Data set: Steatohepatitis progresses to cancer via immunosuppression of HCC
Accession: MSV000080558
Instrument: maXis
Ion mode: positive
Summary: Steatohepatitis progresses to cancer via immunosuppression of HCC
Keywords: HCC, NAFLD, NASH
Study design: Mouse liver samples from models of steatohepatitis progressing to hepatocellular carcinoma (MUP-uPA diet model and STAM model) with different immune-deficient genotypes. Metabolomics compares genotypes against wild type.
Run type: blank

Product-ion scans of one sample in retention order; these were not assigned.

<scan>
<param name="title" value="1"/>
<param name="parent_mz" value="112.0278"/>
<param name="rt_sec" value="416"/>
<masses>112.029 109.021 107.023 106.032 103.022 99.019 98.019 97.020 96.044 93.021 84.014 83.994 75.043</masses>
<heights>100.00 6.51 5.78 5.54 5.78 10.60 12.05 11.33 6.26 42.65 15.42 6.26 6.99</heights>
</scan>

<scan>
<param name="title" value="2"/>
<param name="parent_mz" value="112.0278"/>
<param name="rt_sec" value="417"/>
<masses>112.027 110.018 106.028 103.024 99.018 93.020 90.013</masses>
<heights>100.00 16.63 8.70 7.67 6.90 34.28 16.63</heights>
</scan>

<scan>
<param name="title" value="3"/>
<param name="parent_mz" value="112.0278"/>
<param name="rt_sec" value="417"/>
<masses>112.027 109.112 108.026 101.012 99.019 94.017 91.027 88.020 88.004 84.014 75.041</masses>
<heights>100.00 3.05 12.70 6.85 6.35 4.57 7.62 8.12 4.57 13.96 7.62</heights>
</scan>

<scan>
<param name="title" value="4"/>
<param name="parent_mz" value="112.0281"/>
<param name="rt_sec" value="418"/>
<masses>112.028 102.026 99.022 97.016 93.020 90.014 89.000 88.004 84.014</masses>
<heights>100.00 6.79 11.41 13.05 30.98 8.97 8.42 26.90 24.73</heights>
</scan>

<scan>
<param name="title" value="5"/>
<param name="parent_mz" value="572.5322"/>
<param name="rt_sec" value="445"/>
<masses>570.203 557.809 545.964 537.180 530.224 528.505 527.503 527.007 526.598 526.509 526.455 524.239 521.210 490.235 474.971 465.170 456.180 443.149 432.914 431.683 428.334 402.124 358.228 339.225 330.968 320.951 313.265 307.123 247.935 213.000 205.195 186.005 171.860 166.983 163.150 88.039</masses>
<heights>7.07 7.07 7.07 6.77 11.08 8.00 12.30 18.15 8.00 100.00 9.54 6.77 9.23 9.23 7.07 9.84 6.77 7.69 8.62 6.46 7.39 6.77 8.92 11.69 7.07 8.62 10.46 8.00 9.54 6.46 8.62 6.46 12.30 9.84 10.77 11.38</heights>
</scan>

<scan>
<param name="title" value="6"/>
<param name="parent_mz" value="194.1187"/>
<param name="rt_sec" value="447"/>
<masses>194.121 192.122 189.994 177.032 175.115 170.955 167.022 164.983 157.012 152.983 152.932 135.045 131.002 120.079 107.959 107.049</masses>
<heights>100.00 7.28 9.24 8.69 9.80 5.60 4.48 7.84 7.84 6.16 7.00 22.13 6.16 5.60 7.00 6.45</heights>
</scan>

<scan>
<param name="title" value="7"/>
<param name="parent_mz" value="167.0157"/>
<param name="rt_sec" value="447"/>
<masses>162.006 151.092 151.007 149.070 143.995 130.999 125.986 120.081 112.090 97.991 84.959</masses>
<heights>16.35 14.43 11.54 5.29 24.04 9.14 10.10 28.37 12.98 15.87 100.00</heights>
</scan>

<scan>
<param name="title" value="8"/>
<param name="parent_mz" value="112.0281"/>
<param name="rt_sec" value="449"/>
<masses>112.028 99.022 99.006 98.009 97.012 93.042 93.019 90.013 88.022 84.015 75.008</masses>
<heights>100.00 9.61 5.34 7.26 19.23 5.77 26.71 14.10 6.62 12.18 6.20</heights>
</scan>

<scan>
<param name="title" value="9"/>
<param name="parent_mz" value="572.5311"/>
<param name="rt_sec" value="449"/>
<masses>546.989 535.513 534.201 531.022 528.249 527.735 527.509 527.004 526.510 499.116 482.248 481.159 460.987 460.158 445.008 442.484 436.936 433.935 432.894 396.068 392.994 385.929 343.202 337.275 336.945 334.821 319.193 310.918 310.099 253.221 222.150 206.995 164.987 126.845 88.035 81.071</masses>
<heights>11.69 8.66 14.28 11.25 13.85 8.66 9.95 22.95 100.00 10.39 13.85 8.66 9.52 10.82 10.39 10.82 9.95 13.85 9.09 14.72 12.55 10.39 9.52 9.09 10.82 9.52 16.02 11.25 12.12 9.09 9.09 12.12 9.52 8.23 8.23 10.82</heights>
</scan>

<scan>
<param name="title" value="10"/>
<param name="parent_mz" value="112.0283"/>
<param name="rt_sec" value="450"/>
<masses>112.028 109.015 107.012 102.027 100.992 99.021 97.003 95.050 93.020 90.015 82.978 79.906</masses>
<heights>100.00 4.61 3.86 3.27 4.01 11.15 3.71 4.01 17.98 5.65 3.57 2.38</heights>
</scan>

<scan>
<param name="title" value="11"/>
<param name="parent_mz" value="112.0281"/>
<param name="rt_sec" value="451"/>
<masses>112.028 103.017 100.010 99.017 98.005 93.019 84.016 79.996 76.046 75.007</masses>
<heights>100.00 14.99 8.17 22.89 10.35 32.96 16.89 9.54 4.36 7.90</heights>
</scan>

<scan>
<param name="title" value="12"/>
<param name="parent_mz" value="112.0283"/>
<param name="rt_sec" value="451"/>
<masses>112.030 110.015 108.948 107.024 103.025 100.013 98.005 97.031 97.011 95.060 93.020 90.944 90.014 88.004 84.012 82.979</masses>
<heights>100.00 10.21 7.66 11.91 12.34 13.62 8.94 15.75 11.91 16.17 54.49 22.56 13.62 10.21 14.04 8.09</heights>
</scan>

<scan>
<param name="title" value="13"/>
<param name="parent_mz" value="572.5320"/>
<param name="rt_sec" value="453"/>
<masses>551.174 551.018 527.013 526.505 525.141 523.958 522.229 518.306 507.492 502.888 485.213 480.997 471.112 454.941 454.881 452.926 451.508 440.477 430.338 429.953 397.173 368.981 355.213 338.289 327.120 295.190 292.020 289.104 276.990 252.271 247.004 243.071 149.014 134.997 130.997 127.036</masses>
<heights>10.33 10.80 44.14 100.00 13.15 7.51 10.80 8.92 10.33 8.45 9.86 9.39 15.49 13.15 8.92 8.45 14.55 13.15 10.80 8.45 7.98 11.74 10.80 10.33 18.77 9.39 8.92 7.98 7.51 11.27 7.98 15.49 34.28 12.21 19.25 12.21</heights>
</scan>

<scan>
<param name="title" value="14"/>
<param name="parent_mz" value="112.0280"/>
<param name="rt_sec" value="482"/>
<masses>112.028 109.035 109.008 108.958 107.013 102.008 100.013 99.021 99.001 97.009 93.119 93.018 90.949 89.012 84.017 81.010</masses>
<heights>100.00 7.67 3.20 3.83 4.31 2.87 7.03 19.49 4.79 5.75 2.87 16.77 3.20 5.27 7.67 3.99</heights>
</scan>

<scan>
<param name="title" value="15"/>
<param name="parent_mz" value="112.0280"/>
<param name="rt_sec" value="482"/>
<masses>112.027 109.022 107.023 106.014 100.082 100.011 99.016 97.023 97.009 93.019 90.015 89.003 88.005 84.013 79.015</masses>
<heights>100.00 16.82 7.48 8.64 6.77 9.34 9.11 8.88 7.71 66.85 5.61 7.24 6.31 6.54 5.37</heights>
</scan>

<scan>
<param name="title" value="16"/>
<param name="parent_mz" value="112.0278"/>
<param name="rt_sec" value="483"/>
<masses>112.028 110.019 107.015 106.009 102.026 100.014 99.020 97.028 97.009 93.018 89.001 88.024 78.981</masses>
<heights>100.00 10.66 9.80 16.14 10.09 19.31 25.07 8.64 11.82 25.66 9.22 13.26 6.92</heights>
</scan>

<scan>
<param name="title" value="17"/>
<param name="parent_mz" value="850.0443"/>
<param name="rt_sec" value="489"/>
<masses>850.043 846.895 808.999 807.996 758.189 741.935 717.717 692.883 675.984 661.618 631.161 630.176 533.892 506.718 462.902 402.239 386.278 370.413 339.285 318.916 311.005 309.817 251.921 234.975 227.178 217.079 213.089 197.111 185.074 184.072 176.993 136.073 129.102 129.090 103.052 81.069</masses>
<heights>32.52 13.26 35.74 100.00 9.64 15.26 11.24 22.49 18.87 40.97 12.85 13.26 14.45 13.26 9.64 10.44 9.23 11.24 9.23 13.26 12.05 9.23 13.26 11.24 10.04 10.44 13.66 12.05 10.04 13.66 9.64 10.04 12.05 9.64 9.64 12.05</heights>
</scan>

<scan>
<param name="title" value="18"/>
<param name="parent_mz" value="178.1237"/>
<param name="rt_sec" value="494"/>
<masses>178.126 167.022 158.026 131.005 120.054 117.066</masses>
<heights>100.00 12.23 7.21 5.02 6.55 5.68</heights>
</scan>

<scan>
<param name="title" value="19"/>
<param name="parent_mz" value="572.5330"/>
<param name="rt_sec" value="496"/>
<masses>570.277 551.914 549.994 531.295 528.250 526.509 483.831 483.209 482.273 477.710 474.114 454.937 453.231 446.075 442.469 424.194 422.203 418.899 408.895 399.711 398.107 370.137 359.197 349.203 346.110 342.926 337.049 316.913 314.284 231.986 227.194 201.937 169.022 149.003 135.005 131.000</masses>
<heights>6.56 9.18 10.82 5.90 10.49 100.00 5.57 9.18 7.54 9.18 8.85 5.25 6.56 6.56 9.84 6.88 8.20 6.56 5.25 11.15 7.54 5.57 4.92 12.46 6.23 5.57 10.49 13.77 8.53 8.85 15.73 6.23 6.56 8.20 10.49 10.49</heights>
</scan>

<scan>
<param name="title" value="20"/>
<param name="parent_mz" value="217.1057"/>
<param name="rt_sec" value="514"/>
<masses>217.108 195.019 172.060 162.972 158.029 152.979 137.011 112.026 85.028 80.947</masses>
<heights>100.00 5.69 13.82 8.13 7.72 10.57 10.16 5.29 9.35 10.16</heights>
</scan>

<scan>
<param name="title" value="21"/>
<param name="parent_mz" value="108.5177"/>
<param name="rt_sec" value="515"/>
<masses>98.016 96.008 87.003</masses>
<heights>26.10 20.29 100.00</heights>
</scan>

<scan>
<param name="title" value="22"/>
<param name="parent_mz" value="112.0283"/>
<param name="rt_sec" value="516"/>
<masses>112.027 110.001 109.034 107.020 106.012 100.012 99.018 98.016 97.028 97.010 93.020 90.947 84.015 75.010</masses>
<heights>100.00 11.96 13.05 18.12 21.02 21.02 25.00 9.42 12.68 22.83 62.30 7.24 22.46 11.96</heights>
</scan>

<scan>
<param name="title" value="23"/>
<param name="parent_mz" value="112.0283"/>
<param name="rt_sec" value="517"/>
<masses>112.028 109.020 107.024 107.011 106.014 102.023 101.012 100.010 97.008 93.021 88.004 84.016</masses>
<heights>100.00 4.91 7.05 6.41 35.47 6.20 6.41 12.39 20.51 26.93 7.05 18.59</heights>
</scan>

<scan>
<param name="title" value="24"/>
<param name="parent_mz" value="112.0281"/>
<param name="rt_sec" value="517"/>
<masses>112.028 110.007 108.024 106.012 100.992 100.012 99.018 98.016 97.008 93.020 90.013 88.022 83.059 79.018 75.041</masses>
<heights>100.00 12.26 26.10 17.40 6.32 17.40 40.31 47.83 21.74 55.32 8.70 10.28 9.48 4.35 9.09</heights>
</scan>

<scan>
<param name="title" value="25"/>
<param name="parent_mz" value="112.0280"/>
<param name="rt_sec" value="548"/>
<masses>112.028 110.097 110.032 110.017 109.018 107.010 106.011 100.013 99.020 98.947 97.009 93.020 90.014 88.002 84.013 75.024</masses>
<heights>100.00 10.27 7.25 10.57 6.34 9.36 7.25 22.66 11.48 6.34 42.60 30.20 9.06 19.93 16.02 12.68</heights>
</scan>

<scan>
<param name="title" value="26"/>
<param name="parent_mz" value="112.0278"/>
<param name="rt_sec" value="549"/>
<masses>112.028 110.014 109.020 107.874 107.013 106.015 101.012 99.015 98.006 97.008 93.022 90.015 88.002 84.013 79.013 75.009</masses>
<heights>100.00 22.40 20.80 15.20 26.39 66.41 27.20 29.59 12.81 48.80 92.82 21.59 25.61 19.20 24.00 27.20</heights>
</scan>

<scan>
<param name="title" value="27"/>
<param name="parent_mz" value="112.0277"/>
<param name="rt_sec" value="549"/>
<masses>112.027 110.022 109.021 106.032 106.016 103.023 100.009 99.020 98.010 97.010 93.020 91.009 88.007 75.007</masses>
<heights>100.00 13.35 11.40 31.59 27.03 8.47 11.40 8.80 9.12 38.43 42.33 8.80 11.72 9.12</heights>
</scan>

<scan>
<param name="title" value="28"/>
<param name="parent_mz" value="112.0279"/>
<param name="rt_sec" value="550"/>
<masses>112.029 110.016 109.016 107.010 106.014 99.021 97.009 93.019 88.022 87.000 84.013</masses>
<heights>100.00 45.97 18.97 12.07 51.71 35.62 14.37 14.94 17.81 17.24 32.76</heights>
</scan>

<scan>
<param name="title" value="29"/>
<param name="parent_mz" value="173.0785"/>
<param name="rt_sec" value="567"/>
<masses>173.082 167.011 161.067 151.041 150.019 149.940 149.007 140.948 139.987 133.930 130.062 113.067 111.965</masses>
<heights>100.00 6.65 7.97 10.96 6.98 8.31 7.64 8.31 7.31 5.65 10.30 7.64 6.31</heights>
</scan>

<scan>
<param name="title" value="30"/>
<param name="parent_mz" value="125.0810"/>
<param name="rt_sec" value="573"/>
<masses>118.997 115.969</masses>
<heights>100.00 79.33</heights>
</scan>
